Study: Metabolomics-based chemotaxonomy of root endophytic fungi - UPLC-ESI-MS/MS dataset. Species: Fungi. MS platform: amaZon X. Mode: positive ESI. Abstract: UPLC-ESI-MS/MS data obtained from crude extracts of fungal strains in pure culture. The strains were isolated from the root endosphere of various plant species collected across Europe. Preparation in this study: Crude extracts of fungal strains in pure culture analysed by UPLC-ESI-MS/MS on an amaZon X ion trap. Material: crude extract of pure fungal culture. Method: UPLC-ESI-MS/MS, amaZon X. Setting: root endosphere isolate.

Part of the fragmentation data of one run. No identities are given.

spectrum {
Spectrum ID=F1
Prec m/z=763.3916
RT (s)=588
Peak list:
355.0564 / 0.267
462.2411 / 0.315
467.0038 / 0.282
500.1153 / 0.353
556.5868 / 0.408
558.0481 / 1.000
576.4961 / 0.330
577.4310 / 0.332
577.7397 / 0.261
613.0818 / 0.395
614.1727 / 0.451
665.1779 / 0.290
674.6679 / 0.363
714.1370 / 0.534
716.2351 / 0.379
717.1339 / 0.266
719.1685 / 0.255
725.1506 / 0.293
743.3625 / 0.627
744.1390 / 0.725
744.4357 / 0.486
746.0218 / 0.284
}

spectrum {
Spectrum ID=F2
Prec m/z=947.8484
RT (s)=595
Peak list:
388.9909 / 1.000
390.0656 / 0.111
395.0516 / 0.189
413.1876 / 0.046
573.1772 / 0.071
575.2452 / 0.923
576.1758 / 0.284
581.3105 / 0.365
582.2532 / 0.117
747.5155 / 0.070
759.5349 / 0.041
761.4046 / 0.655
762.4530 / 0.255
785.5200 / 0.232
786.5656 / 0.066
885.6221 / 0.126
886.5564 / 0.059
907.4510 / 0.043
908.1166 / 0.038
908.3524 / 0.108
908.6213 / 0.043
909.4456 / 0.187
}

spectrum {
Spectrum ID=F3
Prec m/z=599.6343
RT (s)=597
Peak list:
188.9594 / 0.225
243.8343 / 0.216
270.9278 / 0.168
297.0341 / 0.362
335.9915 / 0.521
370.9908 / 0.262
385.2724 / 0.298
395.0468 / 1.000
406.8140 / 0.324
413.2097 / 0.176
415.1291 / 0.388
459.8692 / 0.300
482.9994 / 0.364
538.2362 / 0.402
552.0898 / 0.219
561.0225 / 0.206
567.0502 / 0.310
569.3998 / 0.387
577.5551 / 0.313
579.3260 / 0.194
581.2091 / 0.301
582.5866 / 0.477
}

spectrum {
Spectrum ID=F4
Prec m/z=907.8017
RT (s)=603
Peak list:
330.9692 / 0.213
336.9953 / 0.344
355.0468 / 0.666
372.8047 / 0.451
373.0020 / 0.249
414.8860 / 0.159
499.0772 / 0.914
505.0539 / 0.162
517.1383 / 1.000
523.1848 / 0.957
541.2473 / 0.400
685.2329 / 0.650
685.4026 / 0.200
703.3657 / 0.288
709.1941 / 0.200
727.2004 / 0.220
727.4042 / 0.175
844.2639 / 0.136
871.5438 / 0.137
889.2135 / 0.334
889.5395 / 0.938
904.5828 / 0.318
}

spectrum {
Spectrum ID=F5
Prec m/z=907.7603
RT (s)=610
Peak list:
337.0558 / 0.146
354.9681 / 0.496
371.0294 / 0.239
372.9980 / 0.316
499.1038 / 0.364
515.1058 / 0.281
517.1553 / 0.256
522.9515 / 0.163
523.2465 / 0.146
683.3793 / 0.135
685.2961 / 0.221
701.2808 / 0.489
702.2690 / 0.152
724.9435 / 0.209
725.3538 / 1.000
726.3122 / 0.218
727.3002 / 0.184
823.3135 / 0.193
887.5131 / 0.818
888.5863 / 0.423
904.5520 / 0.851
905.6545 / 0.357
}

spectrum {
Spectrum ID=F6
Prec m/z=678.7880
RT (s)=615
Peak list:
234.9990 / 0.040
247.0699 / 0.022
254.9851 / 0.021
265.0515 / 0.028
273.0874 / 0.022
289.1308 / 0.023
291.0554 / 0.124
292.1182 / 0.021
317.1288 / 0.035
335.0464 / 0.108
343.0347 / 0.027
352.9565 / 0.029
359.0049 / 0.031
397.0652 / 0.035
491.1154 / 0.026
529.1770 / 0.028
535.0308 / 0.020
535.2244 / 0.018
573.2754 / 0.048
659.1781 / 0.023
661.3245 / 1.000
662.3315 / 0.160
}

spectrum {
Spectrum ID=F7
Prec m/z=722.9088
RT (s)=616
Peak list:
220.9861 / 0.044
234.9878 / 0.052
248.0353 / 0.046
255.0634 / 0.051
262.9705 / 0.043
279.1389 / 0.040
289.0289 / 0.042
291.0551 / 0.143
308.8793 / 0.043
335.1012 / 0.125
343.0881 / 0.067
353.0212 / 0.049
396.8971 / 0.040
469.1097 / 0.048
579.2341 / 0.057
617.1284 / 0.040
660.5218 / 0.045
661.2906 / 0.102
704.4250 / 0.043
704.8346 / 0.044
705.3700 / 1.000
706.3647 / 0.269
}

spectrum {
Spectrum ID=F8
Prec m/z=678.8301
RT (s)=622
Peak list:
220.9830 / 0.046
235.0104 / 0.031
247.0151 / 0.023
284.2917 / 0.043
291.0093 / 0.103
292.0347 / 0.046
305.0071 / 0.037
323.0773 / 0.025
323.9494 / 0.026
334.7550 / 0.029
335.0872 / 0.103
350.0846 / 0.024
529.2426 / 0.029
535.2067 / 0.049
573.2318 / 0.042
617.2031 / 0.029
618.1202 / 0.025
659.2804 / 0.051
660.2425 / 0.022
660.9304 / 0.141
661.3499 / 1.000
662.3457 / 0.219
}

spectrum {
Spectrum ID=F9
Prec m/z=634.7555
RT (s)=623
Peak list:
176.9846 / 0.027
247.0104 / 0.026
289.1582 / 0.019
291.1011 / 0.191
292.0690 / 0.026
298.9858 / 0.029
299.1717 / 0.020
308.9371 / 0.021
315.0982 / 0.019
335.0815 / 0.107
353.0199 / 0.034
358.9630 / 0.025
468.8675 / 0.023
491.0592 / 0.101
492.0367 / 0.028
529.2710 / 0.030
530.1544 / 0.025
573.1870 / 0.056
574.3760 / 0.025
597.1519 / 0.023
617.3051 / 1.000
618.3184 / 0.198
}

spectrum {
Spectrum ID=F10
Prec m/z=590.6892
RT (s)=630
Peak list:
164.8781 / 0.024
265.9951 / 0.057
290.9985 / 0.086
334.8013 / 0.027
360.9611 / 0.024
376.1786 / 0.022
406.3347 / 0.026
447.0973 / 0.130
447.9979 / 0.034
467.0020 / 0.066
485.1350 / 0.028
534.3085 / 0.029
544.0614 / 0.025
552.3967 / 0.026
556.9597 / 0.022
570.5149 / 0.063
572.3921 / 0.043
572.7378 / 0.072
573.2367 / 1.000
574.2606 / 0.255
575.3655 / 0.026
588.2092 / 0.025
}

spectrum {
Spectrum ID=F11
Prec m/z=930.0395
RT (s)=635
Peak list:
389.0019 / 0.443
413.9977 / 0.120
506.1156 / 0.149
557.2095 / 0.102
575.2196 / 0.538
588.9596 / 0.112
722.2719 / 0.099
749.0535 / 0.114
761.4155 / 1.000
762.3860 / 0.341
763.5654 / 0.184
784.3035 / 0.148
866.8659 / 0.098
867.3038 / 0.152
876.2720 / 0.097
884.0536 / 0.103
892.4673 / 0.131
895.4467 / 0.161
896.2196 / 0.117
909.4446 / 0.153
910.4063 / 0.297
927.6345 / 0.345
}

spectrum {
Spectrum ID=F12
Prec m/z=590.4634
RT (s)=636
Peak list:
228.0845 / 0.120
279.1507 / 0.100
294.0841 / 0.106
335.0547 / 0.095
342.9902 / 0.099
359.0529 / 0.133
359.9594 / 0.106
386.0219 / 0.095
392.7094 / 0.110
447.0820 / 0.207
447.9153 / 0.101
459.1786 / 0.108
485.0982 / 0.158
516.1787 / 0.103
519.4574 / 0.143
554.3367 / 0.345
570.5024 / 0.183
571.3934 / 0.164
572.3013 / 0.211
573.1962 / 1.000
574.0547 / 0.254
574.2749 / 0.275
}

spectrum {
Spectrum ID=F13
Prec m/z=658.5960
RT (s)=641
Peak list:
281.9717 / 0.040
285.0272 / 0.028
337.9691 / 0.051
459.1091 / 0.036
519.7100 / 0.021
566.2076 / 0.041
567.2071 / 0.025
582.2656 / 0.040
584.2730 / 0.488
585.2477 / 0.221
591.1705 / 0.019
608.0231 / 0.020
610.1975 / 0.039
611.2692 / 0.021
638.2297 / 0.057
638.5142 / 0.022
639.0044 / 0.021
639.3056 / 0.098
639.4882 / 0.042
640.3129 / 1.000
640.7401 / 0.086
641.2714 / 0.443
}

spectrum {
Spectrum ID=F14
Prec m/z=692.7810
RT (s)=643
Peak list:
305.2026 / 0.127
337.8035 / 0.278
348.9918 / 0.365
380.1467 / 0.157
435.1157 / 0.136
482.0196 / 0.171
542.6781 / 0.126
549.3936 / 1.000
550.2795 / 0.199
551.5209 / 0.247
566.9595 / 0.157
577.0540 / 0.210
614.3045 / 0.170
640.4595 / 0.134
644.3932 / 0.122
655.2312 / 0.301
657.1237 / 0.267
672.3681 / 0.144
673.3403 / 0.254
675.1536 / 0.674
675.4066 / 0.938
676.3407 / 0.689
}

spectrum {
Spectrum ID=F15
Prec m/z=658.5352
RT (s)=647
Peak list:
223.0442 / 0.129
270.7722 / 0.311
313.0844 / 0.115
380.1515 / 0.112
421.1469 / 0.164
453.1783 / 0.106
460.1080 / 0.205
472.0402 / 0.171
515.1165 / 0.146
546.0518 / 0.245
563.1157 / 0.123
581.3346 / 0.151
584.3604 / 0.223
599.3242 / 0.128
600.6158 / 0.105
601.5891 / 0.126
637.4031 / 0.122
638.4273 / 0.182
639.4589 / 0.108
640.2737 / 0.345
641.0247 / 0.300
641.3554 / 1.000
}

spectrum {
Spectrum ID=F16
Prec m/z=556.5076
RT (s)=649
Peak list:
169.0080 / 1.000
174.9904 / 0.371
242.9907 / 0.282
248.9425 / 0.837
249.1421 / 0.264
265.1154 / 0.309
282.9630 / 0.356
297.1152 / 0.394
299.0222 / 0.427
308.9593 / 0.311
352.9925 / 0.251
371.0583 / 0.472
425.7940 / 0.255
454.9859 / 0.397
496.8357 / 0.338
510.4283 / 0.467
513.2435 / 0.238
518.0529 / 0.247
536.3212 / 0.436
539.3104 / 0.612
540.1782 / 0.292
540.3104 / 0.236
}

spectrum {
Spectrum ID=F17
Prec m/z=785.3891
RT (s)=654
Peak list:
226.9483 / 0.093
351.1465 / 0.059
395.0109 / 0.578
396.0331 / 0.058
413.0970 / 0.576
413.9281 / 0.059
443.9316 / 0.076
541.0217 / 0.057
581.3004 / 0.570
582.3510 / 0.382
595.3059 / 0.066
599.2925 / 1.000
599.4803 / 0.161
600.2017 / 0.232
600.4530 / 0.142
722.2525 / 0.066
723.4165 / 0.169
725.3829 / 0.090
737.2242 / 0.091
738.5757 / 0.103
752.1194 / 0.111
767.4034 / 0.122
}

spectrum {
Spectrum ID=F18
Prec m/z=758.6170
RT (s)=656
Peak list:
228.9799 / 0.038
349.9281 / 0.045
498.9090 / 0.043
503.0569 / 0.043
530.0530 / 0.057
558.4595 / 0.041
559.4279 / 0.041
576.4895 / 0.290
577.5362 / 0.056
595.5829 / 0.045
658.1779 / 0.052
665.1155 / 0.060
669.3343 / 0.039
673.1176 / 0.046
686.2405 / 0.045
688.0220 / 0.043
721.0063 / 0.094
738.5468 / 1.000
739.2091 / 0.190
739.5005 / 0.431
740.4658 / 0.126
740.8395 / 0.062
}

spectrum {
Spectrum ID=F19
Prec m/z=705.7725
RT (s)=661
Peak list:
256.0765 / 0.297
329.0403 / 0.158
355.0220 / 0.237
442.0653 / 0.307
468.0655 / 0.230
482.1194 / 0.219
486.2145 / 0.220
503.1851 / 0.247
555.2317 / 0.437
563.7079 / 0.160
572.1719 / 0.163
595.3113 / 0.395
596.2787 / 0.191
615.3469 / 0.216
616.3087 / 0.150
639.7841 / 0.200
648.8076 / 1.000
649.2932 / 0.972
649.8032 / 0.264
685.4022 / 0.187
691.3651 / 0.150
696.8394 / 0.192
}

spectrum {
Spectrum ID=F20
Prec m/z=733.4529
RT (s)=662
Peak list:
256.0864 / 0.270
537.6410 / 0.345
546.6642 / 0.716
547.1407 / 0.408
547.6400 / 0.391
589.2194 / 0.473
594.2522 / 0.323
602.2159 / 0.350
603.2242 / 0.449
603.6942 / 0.476
644.7952 / 0.462
645.3176 / 0.289
645.7850 / 1.000
646.2549 / 0.376
646.7194 / 0.372
658.7689 / 0.440
659.2868 / 0.272
659.8152 / 0.639
717.2333 / 0.267
723.3027 / 0.354
723.7912 / 0.384
724.3156 / 0.388
}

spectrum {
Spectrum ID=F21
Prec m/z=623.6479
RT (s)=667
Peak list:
191.0007 / 0.056
226.9846 / 0.069
251.0316 / 0.020
351.1571 / 0.010
359.0550 / 0.071
360.0384 / 0.026
395.0498 / 0.390
396.0714 / 0.069
419.0543 / 0.518
420.0849 / 0.067
421.0580 / 0.013
445.0901 / 0.022
455.0953 / 1.000
456.0879 / 0.165
521.2093 / 0.015
563.2251 / 0.383
563.3809 / 0.045
564.2684 / 0.109
606.2927 / 0.010
621.3592 / 0.018
}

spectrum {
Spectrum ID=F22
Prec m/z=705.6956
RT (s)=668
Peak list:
255.8378 / 0.163
283.9305 / 0.148
486.1919 / 0.154
487.1474 / 0.158
504.0461 / 0.206
555.2208 / 0.167
556.1898 / 0.154
563.6644 / 0.537
564.2745 / 0.148
595.1829 / 0.285
605.8342 / 0.159
640.2342 / 0.202
648.7923 / 1.000
649.2662 / 0.411
649.7778 / 0.278
659.4232 / 0.159
664.3356 / 0.162
682.2297 / 0.154
685.1959 / 0.163
685.5308 / 0.354
686.1929 / 0.302
687.4084 / 0.245
}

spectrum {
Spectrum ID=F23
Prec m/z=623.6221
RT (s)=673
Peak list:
338.9240 / 0.231
349.0178 / 0.098
359.0533 / 0.068
395.0606 / 0.306
419.0414 / 0.664
420.0049 / 0.106
453.0421 / 0.518
454.0214 / 0.125
454.9951 / 0.413
455.1374 / 0.182
507.0760 / 1.000
508.0475 / 0.306
509.0773 / 0.071
510.9905 / 0.072
561.2709 / 0.165
562.2396 / 0.097
563.2667 / 0.506
564.2764 / 0.171
578.1714 / 0.085
580.7794 / 0.077
588.5540 / 0.088
603.5463 / 0.130
}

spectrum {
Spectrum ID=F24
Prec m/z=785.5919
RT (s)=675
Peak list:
226.9722 / 0.079
287.0005 / 0.051
395.0592 / 0.792
396.0477 / 0.148
411.0153 / 0.062
413.0923 / 0.910
414.0127 / 0.071
437.0459 / 0.116
483.0063 / 0.091
519.3031 / 0.054
537.2170 / 0.083
563.2645 / 0.099
581.2726 / 1.000
582.3038 / 0.320
597.3192 / 0.051
599.2812 / 0.990
599.4145 / 0.144
600.3324 / 0.403
669.3045 / 0.113
723.4794 / 0.220
725.5168 / 0.066
766.5483 / 0.057
}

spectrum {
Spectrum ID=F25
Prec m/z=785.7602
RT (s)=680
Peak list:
226.9971 / 0.234
244.0248 / 0.322
261.9413 / 0.474
368.1831 / 0.172
395.0786 / 0.731
413.0611 / 0.173
414.0865 / 0.180
502.1182 / 0.176
511.2926 / 0.184
574.5530 / 0.214
581.2869 / 1.000
582.1814 / 0.202
599.4301 / 0.958
600.2241 / 0.166
677.1471 / 0.171
723.1781 / 0.213
728.2092 / 0.212
761.6779 / 0.168
765.3756 / 0.187
766.5383 / 0.181
766.9559 / 0.227
768.1794 / 0.173
}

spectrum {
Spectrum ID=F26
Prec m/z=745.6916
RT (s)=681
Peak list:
336.9949 / 0.464
415.0259 / 0.374
523.3105 / 0.729
528.9278 / 0.334
541.2939 / 0.880
547.3032 / 0.391
549.3037 / 0.503
603.4727 / 0.747
603.6941 / 0.337
621.2267 / 0.424
645.6782 / 0.854
648.2452 / 0.432
653.0846 / 0.347
662.8974 / 0.874
698.8860 / 0.650
709.0759 / 0.622
713.1234 / 0.359
724.9884 / 0.358
725.3687 / 0.838
725.5636 / 0.349
726.3440 / 1.000
728.2582 / 0.378
}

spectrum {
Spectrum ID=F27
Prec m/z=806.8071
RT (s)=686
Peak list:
244.0725 / 0.010
265.9690 / 0.168
267.0073 / 0.029
284.0192 / 0.041
383.9898 / 0.953
385.0188 / 0.224
386.0027 / 0.026
402.0217 / 0.064
403.0349 / 0.015
545.1420 / 0.392
546.1396 / 0.099
547.1472 / 0.039
563.0994 / 0.017
623.5627 / 0.016
645.2474 / 1.000
646.2096 / 0.260
647.2554 / 0.075
658.3019 / 0.021
786.2570 / 0.010
787.0087 / 0.016
787.3898 / 0.020
804.4283 / 0.012
}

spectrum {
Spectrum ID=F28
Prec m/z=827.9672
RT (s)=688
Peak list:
243.9779 / 0.930
284.0217 / 0.196
563.2307 / 0.269
581.3390 / 0.207
623.2750 / 0.331
639.2905 / 0.226
641.3398 / 0.762
657.2408 / 0.195
711.4705 / 0.450
725.3362 / 0.192
728.7092 / 0.228
767.4668 / 0.249
782.4502 / 0.203
784.1796 / 1.000
784.3274 / 0.215
789.9018 / 0.211
790.3115 / 0.224
807.4902 / 0.242
808.8644 / 0.213
809.3268 / 0.355
825.6205 / 0.465
826.3365 / 0.214
}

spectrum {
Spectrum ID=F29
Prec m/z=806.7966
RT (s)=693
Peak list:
266.0178 / 0.106
266.9935 / 0.031
283.7874 / 0.026
383.9914 / 1.000
384.9900 / 0.184
398.8971 / 0.040
401.9567 / 0.061
545.1281 / 0.328
546.1180 / 0.136
623.5106 / 0.098
645.2095 / 0.749
646.2549 / 0.310
647.2664 / 0.026
710.1478 / 0.031
747.3597 / 0.044
748.5363 / 0.035
751.0863 / 0.030
760.2614 / 0.027
768.6781 / 0.028
769.4493 / 0.033
786.3463 / 0.032
787.1426 / 0.084
}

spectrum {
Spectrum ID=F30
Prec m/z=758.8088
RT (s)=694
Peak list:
255.1156 / 0.035
495.8656 / 0.039
503.2289 / 0.050
575.9456 / 0.045
576.4409 / 0.274
577.4893 / 0.117
585.2720 / 0.034
612.3654 / 0.036
629.4351 / 0.030
664.3788 / 0.036
671.3909 / 0.039
672.1551 / 0.030
682.1161 / 0.038
712.0545 / 0.031
715.2634 / 0.038
723.5214 / 0.042
738.1837 / 0.060
738.5612 / 1.000
739.4922 / 0.392
739.7360 / 0.057
740.3256 / 0.075
740.6033 / 0.089
}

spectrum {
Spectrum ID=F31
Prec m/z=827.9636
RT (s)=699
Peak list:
251.0022 / 0.033
377.1122 / 0.271
378.1709 / 0.052
413.1199 / 0.484
414.1293 / 0.091
437.1334 / 0.626
438.1304 / 0.162
545.3231 / 0.037
563.2864 / 0.130
564.3055 / 0.053
581.3162 / 0.271
582.3890 / 0.093
605.3123 / 0.077
623.3388 / 0.647
624.3209 / 0.233
641.3586 / 1.000
642.3651 / 0.359
643.3569 / 0.055
765.5607 / 0.052
767.5148 / 0.566
768.4925 / 0.253
769.4674 / 0.034
}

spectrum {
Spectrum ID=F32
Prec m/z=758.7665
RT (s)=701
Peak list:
365.8657 / 0.047
496.0983 / 0.042
497.1500 / 0.056
559.3357 / 0.053
576.0723 / 0.076
576.4323 / 0.132
577.1437 / 0.046
577.4253 / 0.198
669.5316 / 0.051
671.6026 / 0.071
671.8730 / 0.053
672.5280 / 0.120
698.4667 / 0.051
711.5730 / 0.054
737.8132 / 0.054
738.5654 / 1.000
739.5016 / 0.462
739.9441 / 0.043
740.2148 / 0.052
740.5953 / 0.209
741.3773 / 0.074
741.6246 / 0.058
}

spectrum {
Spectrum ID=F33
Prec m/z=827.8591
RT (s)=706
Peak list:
377.0103 / 0.231
378.0421 / 0.076
413.0925 / 0.539
414.0852 / 0.116
437.0374 / 0.549
438.0135 / 0.102
525.1469 / 0.121
563.3544 / 0.124
564.2747 / 0.078
581.3411 / 0.191
582.2273 / 0.103
605.3044 / 0.113
623.2988 / 0.672
624.3169 / 0.219
639.3201 / 0.088
641.3720 / 1.000
642.3306 / 0.274
711.3315 / 0.218
765.4650 / 0.074
767.4315 / 0.474
767.6053 / 0.137
768.5098 / 0.273
}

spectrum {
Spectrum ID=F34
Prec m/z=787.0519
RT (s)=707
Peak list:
413.8312 / 0.323
414.4136 / 0.321
414.7705 / 0.901
414.9889 / 1.000
523.0357 / 0.595
531.0094 / 0.296
577.0226 / 0.535
583.0135 / 0.325
583.3502 / 0.449
616.1830 / 0.381
617.3163 / 0.491
694.4298 / 0.321
725.2122 / 0.300
740.1205 / 0.664
741.3267 / 0.729
752.3909 / 0.552
766.2167 / 0.309
766.4423 / 0.566
767.2502 / 0.420
767.4980 / 0.307
768.7097 / 0.458
770.1418 / 0.325
}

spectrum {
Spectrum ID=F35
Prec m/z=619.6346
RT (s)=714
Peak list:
261.0532 / 0.018
309.0096 / 0.013
341.9284 / 0.017
350.9683 / 0.015
437.0706 / 0.029
437.9947 / 0.019
445.1159 / 0.013
485.0688 / 0.086
486.0616 / 0.045
509.1175 / 0.015
549.1024 / 0.025
582.3209 / 0.030
586.9017 / 0.013
588.1581 / 0.036
591.8345 / 0.023
600.1560 / 0.020
600.3564 / 0.024
601.1974 / 1.000
602.2122 / 0.326
603.2394 / 0.157
608.0847 / 0.018
617.3429 / 0.013
}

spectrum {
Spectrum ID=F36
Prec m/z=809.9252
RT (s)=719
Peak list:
377.0299 / 0.066
413.0991 / 0.490
414.0952 / 0.083
419.1002 / 0.151
437.0971 / 0.347
438.1047 / 0.057
505.1808 / 0.024
537.3863 / 0.032
545.2815 / 0.113
546.3195 / 0.030
581.2989 / 0.307
582.3309 / 0.083
603.2891 / 0.028
605.3600 / 0.803
606.3480 / 0.217
607.3522 / 0.034
641.3583 / 1.000
642.3270 / 0.316
643.3892 / 0.049
749.5064 / 0.292
750.4952 / 0.098
751.4265 / 0.024
}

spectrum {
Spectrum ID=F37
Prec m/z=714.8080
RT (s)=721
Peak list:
310.0090 / 0.045
313.1396 / 0.039
366.0142 / 0.037
433.1568 / 0.018
434.9759 / 0.013
440.0755 / 0.019
549.3009 / 0.019
549.8062 / 0.023
622.3904 / 0.047
623.3619 / 0.053
624.4213 / 0.013
638.4753 / 0.022
639.4797 / 0.019
640.4000 / 0.772
641.3527 / 0.246
666.3909 / 0.044
667.3573 / 0.018
694.4681 / 0.117
695.5535 / 0.067
696.4025 / 1.000
696.6423 / 0.086
697.3625 / 0.371
}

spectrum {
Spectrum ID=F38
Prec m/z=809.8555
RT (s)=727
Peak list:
377.0900 / 0.094
411.1251 / 0.104
413.1100 / 0.303
419.0836 / 0.119
437.1198 / 0.366
438.0792 / 0.094
525.1287 / 0.184
545.3556 / 0.088
581.3257 / 0.282
582.2592 / 0.091
605.3410 / 1.000
606.3408 / 0.303
639.3770 / 0.389
640.3353 / 0.141
641.3266 / 0.884
642.3983 / 0.327
693.3590 / 0.779
694.3668 / 0.206
707.3314 / 0.115
747.4423 / 0.151
749.4327 / 0.212
750.4850 / 0.091
}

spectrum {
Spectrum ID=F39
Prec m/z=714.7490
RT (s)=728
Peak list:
309.9959 / 0.062
313.1497 / 0.040
402.9460 / 0.039
432.8691 / 0.033
433.1306 / 0.067
439.9456 / 0.043
622.2402 / 0.032
623.4202 / 0.059
638.3751 / 0.053
640.3588 / 0.719
641.3913 / 0.223
666.2386 / 0.050
666.4913 / 0.040
666.8453 / 0.034
681.3987 / 0.030
694.0950 / 0.045
694.4794 / 0.102
695.3935 / 0.082
695.7424 / 0.035
696.4076 / 1.000
697.3468 / 0.352
697.5825 / 0.043
}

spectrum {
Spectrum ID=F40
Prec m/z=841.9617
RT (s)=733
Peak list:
377.1360 / 0.083
391.1511 / 0.198
392.1108 / 0.056
413.1157 / 0.271
414.1287 / 0.087
437.1202 / 0.212
438.1112 / 0.032
451.1248 / 0.333
452.1285 / 0.101
469.1346 / 0.035
577.3256 / 0.305
578.3322 / 0.112
581.2783 / 0.124
619.3571 / 0.053
637.3581 / 0.794
638.3722 / 0.290
639.3891 / 0.048
641.3541 / 0.549
642.3566 / 0.159
781.5258 / 1.000
782.5117 / 0.431
783.5676 / 0.104
}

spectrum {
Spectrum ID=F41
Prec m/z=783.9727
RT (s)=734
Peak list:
395.0104 / 0.271
396.9591 / 0.273
407.1053 / 0.358
412.9586 / 0.394
436.9869 / 0.804
451.3036 / 0.267
577.1656 / 0.396
581.1656 / 0.347
597.2954 / 0.600
598.3602 / 0.625
599.3607 / 0.477
623.2954 / 0.663
641.3464 / 0.846
719.6294 / 0.365
721.4855 / 0.745
722.4954 / 0.878
723.4037 / 1.000
764.1163 / 0.266
766.2435 / 0.418
766.4575 / 0.403
767.0265 / 0.270
773.8661 / 0.250
}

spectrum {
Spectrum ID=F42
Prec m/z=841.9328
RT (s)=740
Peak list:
377.1285 / 0.112
391.1155 / 0.133
413.0699 / 0.297
437.1425 / 0.232
451.0407 / 0.347
539.1627 / 0.122
564.2372 / 0.182
577.2994 / 0.259
581.3744 / 0.147
637.3564 / 1.000
638.4250 / 0.295
641.3098 / 0.626
641.4774 / 0.108
642.3233 / 0.280
654.0896 / 0.138
654.2749 / 0.085
655.1782 / 0.166
725.3256 / 0.153
781.5407 / 0.774
782.5122 / 0.357
822.3724 / 0.122
839.5483 / 0.093
}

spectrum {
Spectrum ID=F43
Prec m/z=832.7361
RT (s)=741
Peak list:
337.0023 / 0.043
396.2032 / 0.060
397.0141 / 1.000
397.8050 / 0.034
398.1013 / 0.049
581.0243 / 0.022
581.7452 / 0.049
582.2723 / 0.098
582.5141 / 0.059
583.0234 / 0.154
583.2307 / 0.059
601.0388 / 0.019
601.2407 / 0.022
628.6195 / 0.021
749.3535 / 0.030
750.2099 / 0.037
767.1155 / 0.034
767.4407 / 0.119
767.9544 / 0.065
768.2394 / 0.057
768.5385 / 0.020
769.1475 / 0.025
}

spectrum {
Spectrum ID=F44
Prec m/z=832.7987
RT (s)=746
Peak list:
385.8127 / 0.118
396.3221 / 0.161
397.0740 / 1.000
398.0367 / 0.321
398.4479 / 0.264
401.0851 / 0.158
498.2096 / 0.163
542.0123 / 0.141
575.3660 / 0.197
582.5726 / 0.225
603.1467 / 0.125
647.1192 / 0.132
667.3679 / 0.155
696.3655 / 0.139
751.1158 / 0.183
751.3500 / 0.131
756.2097 / 0.118
768.0488 / 0.206
796.3906 / 0.120
810.8969 / 0.132
815.3967 / 0.177
830.4961 / 0.307
}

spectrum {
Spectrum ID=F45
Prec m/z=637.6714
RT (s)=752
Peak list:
280.1310 / 0.448
301.0524 / 0.647
301.9941 / 0.189
303.1328 / 0.405
323.9834 / 0.170
324.9279 / 0.200
325.7408 / 0.222
357.0418 / 1.000
358.0258 / 0.599
359.0622 / 0.662
445.8032 / 0.191
495.1526 / 0.148
537.9990 / 0.145
566.2406 / 0.143
592.8051 / 0.173
601.5220 / 0.162
603.3315 / 0.203
617.9906 / 0.227
618.4611 / 0.232
620.1794 / 0.142
620.4030 / 0.225
620.8670 / 0.177
}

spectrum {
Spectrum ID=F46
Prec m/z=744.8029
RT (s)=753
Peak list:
256.9860 / 0.099
264.9808 / 0.102
311.0895 / 0.080
463.0386 / 0.100
547.1566 / 0.097
559.1124 / 0.087
560.1469 / 0.068
601.5404 / 1.000
602.4786 / 0.473
603.5306 / 0.129
604.4322 / 0.089
663.3521 / 0.095
665.4095 / 0.062
668.3381 / 0.077
669.3293 / 0.065
697.2102 / 0.076
722.3966 / 0.097
724.3007 / 0.178
724.6011 / 0.073
725.4327 / 0.214
727.3516 / 0.081
742.4275 / 0.135
}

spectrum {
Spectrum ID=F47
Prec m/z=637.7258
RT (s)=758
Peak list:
241.8661 / 0.126
301.0451 / 0.319
303.0439 / 0.134
319.0715 / 0.178
335.1369 / 0.662
337.0020 / 0.396
355.4281 / 0.120
357.1010 / 1.000
359.0839 / 0.688
360.0874 / 0.133
380.2404 / 0.120
463.2506 / 0.175
493.2116 / 0.115
519.3002 / 0.192
553.2085 / 0.197
560.5872 / 0.288
574.2399 / 0.162
589.2876 / 0.153
603.1555 / 0.146
617.2953 / 0.340
619.7250 / 0.136
620.3934 / 0.142
}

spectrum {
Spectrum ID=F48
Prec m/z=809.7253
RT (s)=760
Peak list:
377.0559 / 0.078
413.0923 / 0.397
419.1382 / 0.071
437.0760 / 0.280
455.0172 / 0.071
527.2193 / 0.088
581.1897 / 0.205
581.4008 / 0.068
582.2098 / 0.073
587.3660 / 0.064
605.3271 / 0.541
606.2391 / 0.200
623.3961 / 0.127
624.3784 / 0.117
641.3362 / 0.986
642.3428 / 0.325
727.3303 / 0.077
748.4243 / 0.060
749.4692 / 1.000
750.4783 / 0.362
777.5328 / 0.066
807.5938 / 0.262
}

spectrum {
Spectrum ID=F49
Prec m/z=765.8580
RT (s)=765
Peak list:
359.0870 / 0.031
369.0752 / 0.323
370.1293 / 0.065
377.0574 / 0.069
378.0489 / 0.028
419.0901 / 0.184
420.1204 / 0.036
437.0953 / 0.321
438.0160 / 0.057
493.2373 / 0.031
537.1964 / 0.233
538.2597 / 0.065
545.3029 / 0.101
587.2596 / 0.047
597.3049 / 1.000
598.3075 / 0.294
605.3105 / 0.618
606.3062 / 0.167
607.2183 / 0.038
607.4196 / 0.021
705.3934 / 0.213
706.4791 / 0.079
}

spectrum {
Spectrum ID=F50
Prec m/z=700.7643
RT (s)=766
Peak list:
326.8050 / 0.172
350.8654 / 0.196
419.0308 / 0.301
557.3475 / 0.315
614.3104 / 0.225
618.0217 / 0.184
618.6787 / 0.169
619.2364 / 0.226
643.2720 / 0.246
648.7718 / 0.203
653.1281 / 0.327
654.4274 / 0.320
662.4598 / 0.198
680.2646 / 0.424
681.2577 / 0.213
681.6536 / 0.184
682.1802 / 0.217
682.6515 / 1.000
683.2451 / 0.375
683.4519 / 0.263
683.6406 / 0.294
684.4832 / 0.195
}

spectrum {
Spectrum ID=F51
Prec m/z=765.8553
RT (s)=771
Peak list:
369.0643 / 0.379
377.0352 / 0.101
419.0414 / 0.198
437.0483 / 0.294
473.1553 / 0.083
473.3829 / 0.091
482.2405 / 0.071
484.2502 / 0.066
493.2449 / 0.050
507.0835 / 0.057
537.2316 / 0.252
538.1829 / 0.051
587.2589 / 0.094
597.3194 / 1.000
598.2462 / 0.310
599.2972 / 0.119
605.3163 / 0.571
606.3115 / 0.217
606.4259 / 0.043
705.4358 / 0.235
707.6599 / 0.046
763.4717 / 0.067
}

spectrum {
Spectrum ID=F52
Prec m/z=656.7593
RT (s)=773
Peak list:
233.0202 / 0.729
342.9592 / 0.466
358.8031 / 0.701
373.0714 / 0.462
378.1674 / 0.935
416.2100 / 0.457
445.1469 / 0.596
503.2306 / 0.508
505.9906 / 1.000
526.9897 / 0.608
528.0549 / 0.452
541.4592 / 0.479
572.9435 / 0.732
575.1469 / 0.973
579.1461 / 0.420
583.3914 / 0.628
604.1470 / 0.620
615.1470 / 0.470
636.2319 / 0.458
638.6412 / 0.641
639.3607 / 0.597
640.1163 / 0.456
}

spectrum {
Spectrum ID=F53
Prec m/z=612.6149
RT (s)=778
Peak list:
193.0469 / 0.051
227.0626 / 0.059
246.9423 / 0.069
255.0626 / 0.675
256.0555 / 0.123
273.0831 / 0.041
274.9174 / 0.096
283.1480 / 1.000
284.1546 / 0.151
288.8578 / 0.194
331.0128 / 0.101
346.7094 / 0.055
436.1783 / 0.040
439.2734 / 0.039
521.1155 / 0.047
527.9597 / 0.055
528.1511 / 0.042
574.4551 / 0.092
579.2405 / 0.055
592.2570 / 0.043
594.2147 / 0.059
594.9911 / 0.065
}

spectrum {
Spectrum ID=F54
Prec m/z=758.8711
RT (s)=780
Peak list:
311.0576 / 0.274
475.0925 / 0.264
476.1156 / 0.280
520.9909 / 0.426
602.5533 / 0.248
619.5515 / 0.274
620.4284 / 0.274
664.1710 / 0.536
665.2194 / 0.402
671.2734 / 0.401
671.4669 / 0.406
672.5305 / 1.000
674.3684 / 0.281
682.5223 / 0.260
684.5508 / 0.434
723.3928 / 0.279
737.5746 / 0.529
738.2576 / 0.433
738.4999 / 0.323
739.4661 / 0.820
741.4330 / 0.308
756.5775 / 0.333
}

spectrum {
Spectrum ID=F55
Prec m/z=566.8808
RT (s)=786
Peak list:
221.0269 / 0.015
254.0486 / 0.024
254.9831 / 0.016
341.1708 / 0.730
342.1760 / 0.152
343.1955 / 0.032
359.1859 / 0.065
360.1227 / 0.022
386.1085 / 0.023
386.6782 / 0.015
387.0817 / 1.000
388.0526 / 0.438
414.9978 / 0.060
416.0085 / 0.023
417.0821 / 0.020
434.0948 / 0.017
435.0054 / 0.026
489.1480 / 0.048
507.0884 / 0.056
509.1013 / 0.051
510.0859 / 0.016
531.2695 / 0.016
}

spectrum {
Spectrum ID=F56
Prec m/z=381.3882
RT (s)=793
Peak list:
139.0203 / 1.000
162.0177 / 0.477
209.0204 / 0.759
}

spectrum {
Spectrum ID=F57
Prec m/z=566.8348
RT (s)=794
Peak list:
267.2217 / 0.060
272.1482 / 0.118
284.1597 / 0.099
286.1474 / 0.067
327.0359 / 0.083
340.6915 / 0.065
341.1119 / 0.684
342.1427 / 0.147
359.0425 / 0.099
386.1877 / 0.111
387.0420 / 1.000
388.0659 / 0.333
397.8789 / 0.057
414.9833 / 0.072
417.0146 / 0.069
433.2055 / 0.059
434.1439 / 0.097
507.1521 / 0.118
519.4000 / 0.064
546.5356 / 0.074
547.4814 / 0.101
551.2188 / 0.096
}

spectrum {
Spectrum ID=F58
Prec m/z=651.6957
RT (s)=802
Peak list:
335.0623 / 0.477
351.0256 / 0.572
377.0280 / 0.923
377.2015 / 0.802
393.8659 / 0.373
395.2632 / 0.524
435.3049 / 0.294
503.4594 / 0.362
509.1779 / 0.313
517.4287 / 0.359
552.3904 / 0.467
593.3122 / 0.726
604.1788 / 0.526
606.4084 / 0.953
613.1124 / 0.327
613.3381 / 0.646
631.4140 / 0.494
632.3589 / 0.711
633.5147 / 1.000
641.5228 / 0.484
649.2915 / 0.751
649.5535 / 0.576
}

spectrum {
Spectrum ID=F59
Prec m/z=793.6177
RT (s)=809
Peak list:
397.1153 / 0.285
398.0685 / 0.123
419.0049 / 0.144
437.2201 / 0.192
438.0691 / 0.131
465.1967 / 0.098
507.1424 / 0.089
509.2219 / 0.106
537.1506 / 0.199
545.2638 / 0.147
565.2900 / 0.346
588.3609 / 0.088
605.2479 / 0.424
605.4703 / 0.089
606.2954 / 0.163
625.3825 / 1.000
626.3949 / 0.302
651.3164 / 0.201
711.3292 / 0.082
733.3796 / 0.234
734.4843 / 0.138
791.5552 / 0.648
}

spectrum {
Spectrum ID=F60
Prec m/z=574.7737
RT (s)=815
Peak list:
259.1224 / 0.114
260.1264 / 0.019
263.1572 / 0.018
276.1598 / 0.163
277.1776 / 0.072
278.1289 / 0.016
280.1839 / 0.201
281.0970 / 0.053
294.2013 / 0.020
340.1649 / 0.029
376.2237 / 0.081
377.1533 / 0.032
394.1557 / 0.067
510.4473 / 0.063
511.4383 / 0.022
526.4368 / 0.027
527.4157 / 0.029
538.4261 / 0.528
539.3955 / 0.201
544.3563 / 0.038
556.4507 / 1.000
557.4246 / 0.350
}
